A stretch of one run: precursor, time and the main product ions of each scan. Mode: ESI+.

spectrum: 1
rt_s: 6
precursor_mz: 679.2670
x: [221.078,243.103,337.105,338.081,338.115,365.134,366.138,367.142,368.149,426.030,456.425,525.047,544.356,549.860,583.964,597.090,623.013,627.984]
y: [4,7,40,2,20,100,15,4,2,4,3,3,3,3,3,4,4,3]

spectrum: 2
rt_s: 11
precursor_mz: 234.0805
x: [98.978,105.025,130.998,158.918,165.997,178.932,195.048,195.084,204.925,207.053,209.062,212.148,214.915,218.980]
y: [52,78,52,67,100,42,55,40,47,70,55,40,52,50]

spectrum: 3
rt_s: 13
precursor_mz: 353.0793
x: [175.042,183.049,191.030,219.022,242.053,245.050,246.990,260.992,263.062,264.079,271.996,272.065,281.070,282.074,283.009,286.999,347.086,351.171]
y: [7,9,8,7,11,9,11,11,26,49,7,100,12,7,8,7,8,7]

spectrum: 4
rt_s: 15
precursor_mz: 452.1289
x: [145.048,183.047,191.039,192.054,200.044,203.039,245.047,263.060,264.076,265.073,272.066,273.081,274.084,281.071,282.086,362.097,363.113,364.114]
y: [6,5,5,13,4,4,4,5,23,7,40,100,28,25,16,52,16,5]

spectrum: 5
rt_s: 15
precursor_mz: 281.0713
x: [85.024,147.039,155.028,174.045,183.047,184.051,185.029,191.037,192.054,193.051,200.043,209.049,216.122,244.117,262.126,263.064,272.065,281.070]
y: [4,8,5,10,32,5,4,6,100,6,19,5,5,4,9,9,7,15]

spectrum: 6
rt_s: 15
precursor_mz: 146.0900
x: [85.025,86.056,87.040,97.024,101.022,101.057,102.052,104.067,117.062,125.039,127.033,128.078,128.101,129.061,130.048,130.080,130.104,146.091]
y: [4,5,11,2,1,1,1,2,1,1,1,4,1,1,5,1,1,100]

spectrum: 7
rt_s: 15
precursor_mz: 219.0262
x: [106.045,115.036,129.083,129.100,152.069,155.027,156.098,157.016,158.990,174.075,175.113,182.032,191.038,200.052,201.090,202.115,209.048,219.025]
y: [6,4,5,6,4,7,5,5,4,5,9,5,13,15,15,7,7,100]

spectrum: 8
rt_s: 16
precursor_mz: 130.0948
x: [84.040,84.077,112.055,112.084,128.019,130.094]
y: [7,2,1,66,2,100]

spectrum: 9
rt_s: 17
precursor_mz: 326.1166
x: [85.024,86.026,91.034,97.023,99.040,115.037,116.056,127.039,145.048,163.058,164.058,164.077,200.057,217.033,258.046,272.074,278.119,281.061]
y: [51,4,7,10,4,5,4,30,100,60,5,4,4,4,5,5,3,4]

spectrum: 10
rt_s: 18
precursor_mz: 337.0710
x: [114.050,130.096,146.086,157.005,157.048,162.068,171.119,203.052,206.062,229.017,242.052,245.018,255.084,257.150,258.035,267.056,289.079,335.042]
y: [10,9,10,22,14,11,10,100,10,15,11,10,11,11,10,11,13,13]

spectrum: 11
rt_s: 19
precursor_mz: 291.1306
x: [112.085,129.051,130.043,138.998,156.033,158.092,159.074,175.115,213.093,215.073,219.031,230.066,232.080,238.079,272.156,274.093,275.073,291.131]
y: [7,9,10,6,7,7,13,21,10,9,8,7,13,6,7,7,8,100]

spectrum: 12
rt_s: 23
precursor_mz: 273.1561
x: [99.039,157.070,158.091,160.098,175.115,194.129,195.114,198.018,215.255,231.041,237.068,238.119,238.233,239.134,246.032,255.149,256.125,273.156]
y: [4,3,6,4,12,4,6,4,4,4,3,5,4,4,3,8,6,100]

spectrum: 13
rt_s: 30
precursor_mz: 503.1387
x: [154.934,161.019,163.060,164.069,189.072,227.058,319.175,337.102,339.018,340.066,341.084,343.103,347.124,386.036,387.060,425.056,461.202,503.138]
y: [7,6,5,6,6,7,5,9,5,7,45,6,6,6,11,6,6,100]

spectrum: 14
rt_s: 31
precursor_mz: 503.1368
x: [115.962,174.114,185.046,189.067,190.041,212.854,257.099,261.055,309.050,310.039,322.083,340.076,341.083,342.089,364.010,385.193,501.142,503.135]
y: [4,4,6,10,4,5,4,5,5,4,4,9,41,8,4,5,4,100]

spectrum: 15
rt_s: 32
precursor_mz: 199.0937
x: [110.973,126.054,140.041,140.095,151.036,153.047,171.083,174.967,199.093]
y: [8,6,6,8,13,5,10,6,100]

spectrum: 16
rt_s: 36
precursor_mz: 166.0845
x: [84.955,103.052,105.032,105.961,106.075,107.045,120.078,121.083,123.053,125.075,131.046,143.996,149.056,150.023,154.037,155.043,163.026,166.085]
y: [6,3,4,4,4,6,100,10,4,4,5,4,10,5,3,5,4,47]

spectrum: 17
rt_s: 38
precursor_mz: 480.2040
x: [120.078,149.035,166.085,255.021,265.100,279.060,283.006,286.036,308.082,337.103,338.114,340.952,349.914,370.891,378.165,391.474,396.849,460.853]
y: [31,8,100,10,9,10,6,12,5,22,26,13,11,7,6,8,7,10]

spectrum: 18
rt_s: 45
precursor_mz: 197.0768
x: [98.981,110.008,135.054,136.024,152.060,153.084,156.999,162.064,167.008,172.951,174.003,176.012,178.974,179.005,183.899,184.049,186.046,197.077]
y: [14,11,6,9,10,6,5,6,7,14,6,5,9,12,6,8,6,100]

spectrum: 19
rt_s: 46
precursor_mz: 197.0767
x: [85.007,115.036,136.940,154.051,155.002,169.023,172.051,174.035,175.018,178.087,181.048,190.966,197.076]
y: [7,6,8,6,5,5,8,9,8,7,7,10,100]

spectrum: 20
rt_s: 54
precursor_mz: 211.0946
x: [105.006,105.030,111.981,137.001,149.039,149.059,151.066,153.049,167.980,169.119,183.097,184.118,184.983,187.028,193.011,195.129,195.146,211.093]
y: [10,20,8,11,11,78,7,7,9,9,11,8,8,7,9,8,8,100]

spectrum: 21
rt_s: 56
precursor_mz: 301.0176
x: [105.029,166.934,169.058,173.063,186.085,187.025,204.034,207.051,219.038,221.031,221.057,222.059,223.057,243.033,270.018,284.037,284.059,301.019]
y: [5,4,4,4,17,6,6,4,4,6,100,15,24,5,4,5,4,17]

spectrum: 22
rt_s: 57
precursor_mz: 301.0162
x: [109.022,146.971,157.079,181.054,183.020,186.091,195.070,199.058,207.059,214.131,221.059,222.060,223.059,251.052,271.137,281.088,299.176,301.014]
y: [4,4,7,3,4,10,3,3,3,4,100,22,26,4,4,3,4,15]

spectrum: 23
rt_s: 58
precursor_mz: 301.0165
x: [151.051,152.073,185.077,186.090,187.089,204.029,219.041,221.058,222.061,223.054,223.085,248.088,248.925,282.162,284.047,299.139,299.334,301.013]
y: [4,4,15,36,8,4,4,100,21,23,6,5,4,5,4,6,5,20]

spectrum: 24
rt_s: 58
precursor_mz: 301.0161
x: [138.981,157.084,185.083,186.090,189.046,204.045,221.059,222.060,222.194,223.054,224.060,237.106,238.095,254.119,269.102,284.151,285.188,301.016]
y: [3,8,9,22,3,3,100,21,3,18,10,3,4,3,3,3,3,20]

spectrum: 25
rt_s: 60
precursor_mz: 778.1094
x: [157.081,239.090,358.874,448.883,469.901,472.801,497.093,500.948,524.013,543.965,552.455,565.864,584.928,596.944,631.097,643.998,644.958,690.486]
y: [100,7,9,7,11,7,8,7,7,9,9,9,7,7,8,12,8,7]

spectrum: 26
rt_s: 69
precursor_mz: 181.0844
x: [86.059,90.944,130.966,140.081,141.957,148.005,153.135,156.994,157.971,159.964,165.034,170.962,179.019,181.085]
y: [10,6,9,9,25,7,7,8,7,24,8,5,8,100]

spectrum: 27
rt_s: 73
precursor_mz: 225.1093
x: [81.063,105.033,127.108,133.100,141.091,152.970,172.950,180.068,183.114,192.103,194.978,201.971,206.079,206.967,209.106,212.061,221.033,225.107]
y: [10,18,10,9,9,11,7,10,12,8,8,9,9,9,10,7,15,100]

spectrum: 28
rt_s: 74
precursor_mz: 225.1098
x: [81.067,108.038,123.042,149.060,155.006,159.976,165.051,165.112,167.102,168.036,172.949,187.959,189.090,206.083,208.096,220.925,223.063,225.109]
y: [9,9,10,11,7,7,7,9,5,7,5,8,9,11,6,10,7,100]

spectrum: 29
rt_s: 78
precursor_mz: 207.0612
x: [105.032,107.055,129.092,147.115,154.955,180.043,188.089,189.071,190.079,197.011,201.024,207.062]
y: [7,8,6,5,5,6,7,12,9,5,8,100]

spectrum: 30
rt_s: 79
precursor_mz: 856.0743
x: [231.050,233.077,235.056,236.070,237.060,338.112,397.086,453.794,505.485,511.392,520.479,521.515,535.392,561.040,606.959,613.021,644.011,645.018]
y: [5,27,100,8,5,5,5,4,4,4,5,6,6,4,4,5,58,7]

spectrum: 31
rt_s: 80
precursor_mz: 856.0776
x: [227.080,233.077,235.059,236.064,428.915,478.154,483.069,502.953,524.898,542.548,544.503,545.226,545.450,622.039,644.007,645.011,728.306,811.013]
y: [5,29,100,17,7,4,4,5,4,5,6,4,5,6,60,11,5,5]

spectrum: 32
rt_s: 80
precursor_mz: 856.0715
x: [115.041,215.110,233.079,234.076,235.056,239.080,267.170,369.115,474.877,557.021,580.475,583.414,602.909,644.007,645.011,673.994,738.918,803.140]
y: [4,4,21,6,100,5,5,4,6,5,4,5,6,25,19,4,4,4]

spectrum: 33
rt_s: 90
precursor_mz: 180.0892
x: [125.095,125.124,126.023,137.097,140.950,143.101,145.021,162.078,162.096,165.089,166.052,168.082,170.825,171.046,171.084,172.087,173.097,180.090]
y: [5,2,4,3,2,6,2,5,5,2,4,3,3,2,94,4,4,100]

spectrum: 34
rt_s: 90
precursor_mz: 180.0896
x: [125.094,143.104,144.063,145.016,147.038,155.030,161.007,162.056,162.081,169.114,170.064,171.083,172.096,173.029,173.051,180.089]
y: [7,8,7,3,5,3,3,3,9,3,2,100,3,2,5,85]

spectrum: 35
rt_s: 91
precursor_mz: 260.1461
x: [108.954,125.094,128.931,133.100,141.081,143.105,144.116,151.067,153.087,155.033,162.082,171.086,180.089,189.996,199.062,218.092,231.080,233.068]
y: [5,4,4,4,6,17,9,10,5,4,4,46,100,7,14,4,5,4]

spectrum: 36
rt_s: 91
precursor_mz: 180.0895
x: [85.062,98.031,107.082,125.091,134.990,139.958,143.103,144.054,151.068,162.075,163.068,164.986,170.021,171.084,171.224,172.087,174.854,180.090]
y: [7,4,6,8,3,2,4,8,3,3,3,2,3,100,4,4,5,79]

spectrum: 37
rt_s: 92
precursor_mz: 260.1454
x: [83.043,125.077,126.094,143.106,154.976,155.035,156.992,162.063,162.084,170.996,171.086,180.090,199.037,215.034,217.068,237.868,243.028,244.134]
y: [5,4,4,36,4,4,4,8,15,4,35,100,6,6,4,4,10,4]

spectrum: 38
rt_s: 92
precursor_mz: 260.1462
x: [126.050,143.103,144.956,171.086,180.090,182.085,192.987,194.102,200.986,202.006,212.983,217.074,219.012,233.043,242.030,242.102,243.122,244.030]
y: [13,68,7,38,100,19,11,13,8,12,9,16,7,10,7,10,9,8]

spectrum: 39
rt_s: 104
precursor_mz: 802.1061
x: [181.083,182.070,182.090,183.097,184.102,185.110,203.059,229.075,263.123,411.430,432.483,502.581,563.343,579.981,580.018,603.126,644.015,682.621]
y: [100,6,8,44,6,10,10,8,5,6,6,7,6,7,7,6,30,6]

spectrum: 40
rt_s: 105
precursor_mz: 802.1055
x: [181.081,182.086,183.099,273.035,288.935,309.953,461.039,461.523,487.549,498.916,520.017,548.163,575.969,621.996,623.061,644.001,681.886,756.931]
y: [100,19,51,4,4,4,5,7,9,4,5,4,4,5,4,11,4,4]

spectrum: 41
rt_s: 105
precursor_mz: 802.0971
x: [181.082,182.080,183.093,200.101,224.061,508.535,549.270,576.367,596.460,600.574,602.019,625.904,635.358,641.645,644.009,650.071,674.193,686.789]
y: [100,13,20,5,6,8,7,7,8,6,6,6,6,6,37,6,5,7]

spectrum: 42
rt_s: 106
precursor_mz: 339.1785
x: [181.081,182.087,337.104]
y: [22,5,100]

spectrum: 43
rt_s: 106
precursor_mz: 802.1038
x: [181.083,182.085,183.096,376.955,391.020,462.017,543.011,549.871,567.971,633.004,638.913,642.140,644.013,645.003,645.175,673.110,675.189,705.957]
y: [100,21,58,5,6,6,7,5,6,4,7,5,35,9,5,5,5,8]

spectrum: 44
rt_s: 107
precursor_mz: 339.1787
x: [181.081,182.086,183.096,337.104]
y: [30,3,5,100]

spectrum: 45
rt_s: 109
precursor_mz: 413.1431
x: [100.108,138.136,181.050,223.054,225.104,226.116,246.989,250.098,255.010,255.125,267.058,282.043,304.987,316.956,364.974,391.082,397.068,413.141]
y: [11,11,7,7,10,8,6,9,6,8,10,6,6,8,6,9,7,100]

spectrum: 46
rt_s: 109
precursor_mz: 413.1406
x: [195.064,205.068,225.104,226.113,250.082,251.081,254.003,268.087,283.027,298.140,312.006,337.026,352.138,353.112,355.153,398.104,411.118,413.144]
y: [5,6,23,5,14,11,7,5,6,6,6,6,6,5,5,6,5,100]

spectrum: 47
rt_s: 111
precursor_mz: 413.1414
x: [143.105,150.057,182.982,195.065,228.130,229.029,238.067,250.094,251.086,263.004,267.052,304.099,355.133,368.013,371.081,374.905,399.083,413.140]
y: [4,4,3,3,3,6,4,4,18,4,4,4,4,5,4,4,4,100]

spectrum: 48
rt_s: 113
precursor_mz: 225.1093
x: [119.003,141.956,149.055,153.022,164.047,177.056,180.101,182.955,184.969,189.125,200.947,201.010,201.027,201.994,204.016,207.094,216.027,225.107]
y: [7,9,5,5,7,6,7,6,8,7,10,6,7,7,6,11,8,100]

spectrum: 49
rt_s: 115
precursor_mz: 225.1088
x: [105.032,113.085,125.051,125.102,125.984,139.032,141.046,195.061,197.078,202.035,204.062,207.086,225.111]
y: [7,8,8,6,6,8,6,6,5,6,6,6,100]

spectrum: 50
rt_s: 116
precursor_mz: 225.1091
x: [121.098,122.059,123.114,126.947,134.028,137.097,153.059,163.935,164.839,166.077,168.037,180.047,181.062,184.073,202.879,207.074,215.085,225.108]
y: [5,7,9,7,6,8,5,6,9,5,11,7,11,6,5,9,13,100]

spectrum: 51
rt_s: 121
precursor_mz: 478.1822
x: [116.057,159.074,160.074,176.103,233.095,239.064,260.064,285.076,292.117,303.082,304.089,326.088,337.085,341.048,347.182,413.088,462.042,469.241]
y: [9,44,13,100,8,9,9,9,11,9,22,9,10,9,10,10,9,11]

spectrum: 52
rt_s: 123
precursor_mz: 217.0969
x: [99.031,101.055,105.032,115.034,130.998,133.924,141.050,144.077,153.049,160.988,171.091,172.135,179.015,180.116,205.069,207.055,211.043,217.099]
y: [12,10,10,8,8,10,7,82,8,14,14,8,10,11,10,14,8,100]

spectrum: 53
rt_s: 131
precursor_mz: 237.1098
x: [97.059,121.112,127.072,163.071,175.099,183.028,193.045,194.907,195.017,196.988,207.120,219.035,220.066,225.072,237.111]
y: [7,8,7,16,6,10,6,7,7,5,7,6,6,10,100]

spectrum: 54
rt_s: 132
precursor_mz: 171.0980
x: [81.060,88.950,95.088,125.058,127.031,135.076,142.056,142.075,143.051,146.953,146.987,147.069,153.089,159.067,160.054,161.052,169.049,171.099]
y: [5,3,3,4,8,5,12,5,4,3,4,6,4,5,5,5,4,100]

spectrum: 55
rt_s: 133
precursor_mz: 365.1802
x: [121.108,137.057,167.069,183.057,190.067,204.081,252.086,279.050,286.986,318.166,321.194,330.093,333.129,335.063,347.165,348.171,363.169,365.179]
y: [5,4,8,7,5,4,5,7,5,4,5,4,7,4,37,9,7,100]

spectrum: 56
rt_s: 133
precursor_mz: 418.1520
x: [116.067,151.038,187.026,193.041,213.054,221.080,233.079,253.094,283.021,302.970,303.087,304.088,319.059,322.081,343.090,366.074,376.035,416.197]
y: [20,25,5,7,5,8,6,7,5,5,100,10,7,6,6,5,5,10]

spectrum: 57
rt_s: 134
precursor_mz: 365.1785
x: [105.031,153.049,181.046,185.080,211.045,219.017,231.088,259.115,274.075,294.080,298.031,301.055,301.103,313.065,324.219,327.074,347.170,365.178]
y: [4,10,9,57,5,16,5,6,8,7,5,6,4,6,5,5,40,100]

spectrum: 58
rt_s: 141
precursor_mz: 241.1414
x: [99.046,108.075,125.094,141.090,145.111,147.118,151.077,157.101,165.039,179.096,185.983,194.111,195.046,195.106,205.123,207.136,213.049,241.140]
y: [4,4,6,3,4,3,3,3,4,3,4,4,4,3,4,5,3,100]

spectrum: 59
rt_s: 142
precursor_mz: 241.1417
x: [97.058,123.090,125.100,126.049,132.104,137.084,139.075,165.107,176.800,177.075,179.065,195.134,197.015,205.068,206.092,207.140,225.129,241.141]
y: [4,5,4,6,3,3,5,4,7,5,4,5,6,4,3,5,5,100]

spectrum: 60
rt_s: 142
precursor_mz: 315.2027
x: [105.027,112.086,141.088,149.057,150.062,157.105,158.086,169.045,170.133,175.118,176.126,181.046,197.073,237.153,271.097,313.126,313.163,315.202]
y: [3,5,12,100,11,2,3,3,2,7,2,3,3,3,4,3,6,54]

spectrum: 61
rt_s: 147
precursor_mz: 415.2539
x: [89.056,123.040,125.096,133.083,134.087,155.007,177.112,221.136,284.186,288.061,309.189,311.086,327.201,370.199,371.221,374.140,413.198,415.258]
y: [40,7,5,100,7,6,33,18,6,5,6,5,5,5,9,7,7,82]

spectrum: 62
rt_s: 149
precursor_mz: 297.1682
x: [135.081,139.076,141.098,154.054,160.002,161.058,173.041,176.150,181.061,193.080,197.079,207.058,225.002,257.061,267.147,295.156,295.187,297.166]
y: [4,5,4,3,3,4,3,3,4,4,3,3,3,4,3,5,5,100]

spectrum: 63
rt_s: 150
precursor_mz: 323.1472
x: [81.068,85.027,86.035,123.114,135.041,145.053,147.080,151.074,171.043,181.049,188.069,217.047,247.079,249.150,303.167,305.136,321.137,323.148]
y: [6,6,5,6,5,6,5,5,5,13,7,7,5,5,6,8,9,100]

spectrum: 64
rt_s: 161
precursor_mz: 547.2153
x: [145.048,163.112,233.113,237.106,257.124,267.154,282.102,283.150,307.104,307.151,308.159,323.142,331.117,337.102,338.108,544.704,545.203,547.214]
y: [3,4,3,3,3,4,5,7,4,14,3,4,5,15,8,4,32,100]

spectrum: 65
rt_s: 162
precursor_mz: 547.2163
x: [181.049,217.158,227.130,233.123,249.113,251.127,267.116,267.157,305.099,305.136,307.153,308.163,337.107,386.171,401.165,487.230,545.201,547.221]
y: [9,9,10,8,14,10,9,86,10,9,48,8,42,9,8,8,45,100]

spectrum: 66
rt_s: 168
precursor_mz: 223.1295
x: [97.061,118.043,119.077,145.062,145.101,149.094,163.147,164.118,166.049,166.086,171.086,175.074,189.085,198.957,206.116,207.138,213.112,223.130]
y: [3,4,5,5,3,4,3,3,3,3,4,3,7,4,4,13,3,100]

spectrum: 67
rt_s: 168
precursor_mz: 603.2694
x: [227.059,245.069,263.080,415.164,416.168,417.168,433.177]
y: [5,12,11,100,25,3,3]

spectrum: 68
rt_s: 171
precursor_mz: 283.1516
x: [93.065,97.060,99.039,123.043,125.056,143.082,149.028,149.093,164.077,165.088,181.046,181.120,183.100,225.111,226.113,261.041,281.137,283.152]
y: [7,7,15,7,12,7,7,12,8,8,12,12,10,7,8,9,8,100]

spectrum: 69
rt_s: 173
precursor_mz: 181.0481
x: [82.000,132.051,137.095,139.074,145.102,152.065,155.043,155.064,156.050,157.051,159.066,166.067,168.073,181.048]
y: [4,5,3,3,5,5,5,4,3,9,7,4,5,100]

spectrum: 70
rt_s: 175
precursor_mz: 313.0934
x: [125.090,146.107,149.057,151.038,163.112,173.094,183.098,209.125,248.096,256.135,266.122,279.168,281.105,293.179,294.180,311.146,311.188,311.258]
y: [5,5,100,16,9,5,7,7,7,5,5,8,5,5,7,14,5,6]

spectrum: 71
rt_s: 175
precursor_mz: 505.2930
x: [89.057,133.085,166.089,181.049,188.102,221.142,233.079,267.054,285.068,293.098,293.128,295.048,295.102,296.052,296.096,313.058,415.161,459.124]
y: [28,21,26,17,15,16,59,25,23,19,15,100,15,14,14,72,13,43]

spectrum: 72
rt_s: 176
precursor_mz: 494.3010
x: [80.049,89.056,133.084,151.036,178.998,185.078,233.074,267.053,281.134,283.108,283.152,285.067,301.094,303.028,305.028,459.135,460.132,491.268]
y: [21,39,32,54,18,25,36,45,18,15,75,48,100,70,15,26,28,18]

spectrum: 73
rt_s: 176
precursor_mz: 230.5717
x: [105.029,106.033,145.014,149.058,150.062,160.989,161.992,163.025,179.000,181.038,197.013,198.014,207.052,212.100,215.022,216.024,225.039,225.065]
y: [100,13,11,25,17,16,2,13,28,10,48,6,18,5,35,2,5,8]

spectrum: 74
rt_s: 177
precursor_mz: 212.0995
x: [105.030,106.034,149.058,150.060]
y: [32,2,100,10]

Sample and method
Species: Homo sapiens
Mass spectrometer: maXis
Study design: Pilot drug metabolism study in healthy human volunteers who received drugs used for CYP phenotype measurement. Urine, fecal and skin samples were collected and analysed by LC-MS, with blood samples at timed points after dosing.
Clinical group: healthy
Material: skin
Dataset: DrugMetabolism
